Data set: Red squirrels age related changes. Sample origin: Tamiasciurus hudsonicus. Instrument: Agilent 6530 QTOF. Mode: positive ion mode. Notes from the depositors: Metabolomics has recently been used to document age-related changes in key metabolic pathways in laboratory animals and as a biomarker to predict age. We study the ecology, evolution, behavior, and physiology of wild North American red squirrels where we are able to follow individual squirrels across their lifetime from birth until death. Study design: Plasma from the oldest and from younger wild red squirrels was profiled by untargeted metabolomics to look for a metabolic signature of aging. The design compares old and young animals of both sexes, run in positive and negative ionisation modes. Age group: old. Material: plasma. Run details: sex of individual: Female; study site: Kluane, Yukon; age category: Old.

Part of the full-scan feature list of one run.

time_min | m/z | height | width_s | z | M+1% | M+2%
22.79 | 884.546 | 1.2e4 | 11 | - | - | -
22.79 | 791.554 | 1.2e4 | 4 | - | - | -
22.79 | 335.257 | 1.1e4 | 5 | 1 | 26 | -
22.79 | 184.985 | 1.0e4 | 10 | - | - | -
22.79 | 920.558 | 9.0e3 | 12 | - | - | -
22.79 | 793.554 | 6.3e3 | 3 | - | - | -
22.80 | 862.568 | 1.9e4 | 8 | 1 | 51 | -
22.80 | 894.557 | 1.6e4 | 18 | 1 | 50 | -
22.80 | 914.567 | 1.1e4 | 14 | - | - | -
22.80 | 908.572 | 1.1e4 | 7 | 1 | 54 | -
22.80 | 928.559 | 8.5e3 | 16 | 1 | 56 | 76
22.80 | 926.551 | 8.0e3 | 17 | - | - | -
22.80 | 724.462 | 5.7e3 | 7 | - | - | -
22.80 | 883.549 | 4.9e3 | 4 | - | - | -
22.80 | 186.981 | 4.6e3 | 8 | - | - | -
22.80 | 932.572 | 4.1e3 | 6 | - | - | -
22.80 | 464.760 | 3.4e3 | 9 | - | - | -
22.80 | 919.567 | 3.3e3 | 20 | - | - | -
22.80 | 946.572 | 3.3e3 | 12 | - | - | -
22.80 | 934.562 | 3.2e3 | 8 | 1 | 61 | -
22.81 | 501.375 | 1.2e4 | 3 | 1 | 34 | -
22.81 | 545.402 | 1.2e4 | 3 | - | - | -
22.81 | 589.429 | 1.1e4 | 3 | 1 | 36 | -
22.81 | 922.566 | 9.2e3 | 10 | 1 | 54 | 62
22.81 | 457.349 | 9.0e3 | 3 | - | - | -
22.81 | 843.530 | 8.3e3 | 7 | - | - | -
22.81 | 633.453 | 7.9e3 | 3 | - | - | -
22.81 | 413.324 | 5.3e3 | 3 | - | - | -
22.81 | 444.753 | 3.2e3 | 14 | - | - | -
22.82 | 906.572 | 2.0e4 | 15 | - | - | -
22.82 | 686.435 | 1.5e4 | 9 | - | - | -
22.82 | 682.459 | 1.3e4 | 6 | 1 | 39 | -
22.82 | 624.420 | 6.8e3 | 4 | - | - | -
22.82 | 99.970 | 4.4e3 | 8 | - | - | -
22.82 | 668.465 | 4.3e3 | 3 | - | - | -
22.82 | 684.445 | 3.5e3 | 4 | - | - | -
22.83 | 508.375 | 8.0e3 | 3 | 1 | 32 | -
22.83 | 367.716 | 4.7e3 | 4 | - | - | -
22.83 | 750.488 | 1.9e4 | 9 | 1 | 46 | -
22.83 | 714.462 | 1.2e4 | 4 | 1 | 42 | -
22.83 | 662.452 | 7.9e3 | 3 | 1 | 45 | -
22.83 | 916.572 | 6.2e3 | 17 | 1 | 59 | 96
22.83 | 636.425 | 5.3e3 | 5 | - | - | -
22.83 | 366.710 | 5.2e3 | 4 | - | - | -
22.83 | 773.506 | 5.1e3 | 4 | - | - | -
22.83 | 466.324 | 3.6e3 | 2 | - | - | -
22.84 | 907.574 | 1.0e4 | 15 | - | - | -
22.84 | 560.369 | 5.5e3 | 3 | 1 | 47 | -
22.85 | 774.494 | 1.1e4 | 9 | - | - | -
22.85 | 818.545 | 1.1e4 | 9 | 1 | 57 | -
22.85 | 764.506 | 9.3e3 | 4 | 1 | 57 | -
22.85 | 821.558 | 6.9e3 | 2 | - | - | -
22.85 | 594.413 | 4.7e3 | 2 | - | - | -
22.86 | 430.767 | 8.3e3 | 6 | 2 | 51 | -
22.86 | 506.362 | 7.0e3 | 10 | - | - | -
22.86 | 737.479 | 4.8e3 | 6 | - | - | -
22.86 | 439.759 | 4.8e3 | 7 | 2 | 55 | -
22.86 | 646.408 | 3.4e3 | 4 | - | - | -
22.87 | 722.489 | 1.9e4 | 4 | 1 | 37 | -
22.87 | 608.427 | 1.4e4 | 3 | 1 | 38 | -
22.87 | 910.548 | 1.2e4 | 12 | 1 | 56 | -
22.87 | 754.466 | 6.4e3 | 10 | 1 | 55 | -
22.87 | 731.467 | 3.2e3 | 5 | - | - | -
22.88 | 776.526 | 9.7e3 | 3 | 1 | 50 | -
22.88 | 374.726 | 8.2e3 | 3 | 2 | 40 | -
22.88 | 677.455 | 6.8e3 | 4 | - | - | -
22.88 | 758.491 | 5.9e3 | 6 | 1 | 49 | -
22.88 | 867.552 | 4.9e3 | 6 | - | - | -
22.88 | 927.551 | 4.5e3 | 17 | - | - | -
22.88 | 784.497 | 3.4e3 | 6 | - | - | -
22.88 | 799.533 | 3.3e3 | 9 | - | - | -
22.88 | 358.712 | 3.2e3 | 3 | - | - | -
22.88 | 660.423 | 1.9e4 | 4 | 1 | 37 | -
22.88 | 395.221 | 1.4e4 | 3 | 1 | 22 | 42
22.88 | 811.528 | 1.3e4 | 6 | - | - | -
22.88 | 532.374 | 6.7e3 | 3 | 1 | 38 | -
22.88 | 468.346 | 5.5e3 | 3 | - | - | -
22.88 | 796.533 | 4.8e3 | 5 | - | - | -
22.88 | 503.370 | 4.5e3 | 3 | - | - | -
22.88 | 354.195 | 4.2e3 | 3 | - | - | -
22.88 | 295.195 | 3.2e3 | 3 | - | - | -
22.89 | 898.570 | 1.4e4 | 18 | 1 | 47 | 59
22.89 | 766.519 | 8.7e3 | 4 | 1 | 48 | -
22.89 | 711.443 | 4.6e3 | 5 | - | - | -
22.89 | 785.501 | 3.2e3 | 8 | 2 | 53 | -
22.90 | 778.521 | 8.2e3 | 3 | 1 | 47 | -
22.90 | 668.452 | 8.1e3 | 3 | 1 | 37 | -
22.90 | 841.546 | 4.4e3 | 11 | - | - | -
22.91 | 693.473 | 3.6e3 | 6 | - | - | -
22.91 | 931.548 | 3.4e3 | 6 | - | - | -
22.92 | 856.067 | 4.8e3 | 3 | - | - | -
22.93 | 437.777 | 1.9e4 | 4 | 2 | 51 | -
22.93 | 446.763 | 1.1e4 | 4 | 2 | 53 | -
22.93 | 447.762 | 6.3e3 | 9 | 2 | 48 | -
22.93 | 736.502 | 4.8e3 | 4 | - | - | -
22.93 | 443.766 | 3.3e3 | 6 | - | - | -
22.93 | 932.557 | 3.2e3 | 3 | - | - | -
22.93 | 385.346 | 4.3e3 | 3 | - | - | -
22.93 | 713.456 | 4.1e3 | 8 | - | - | -
22.94 | 768.489 | 4.8e3 | 5 | - | - | -
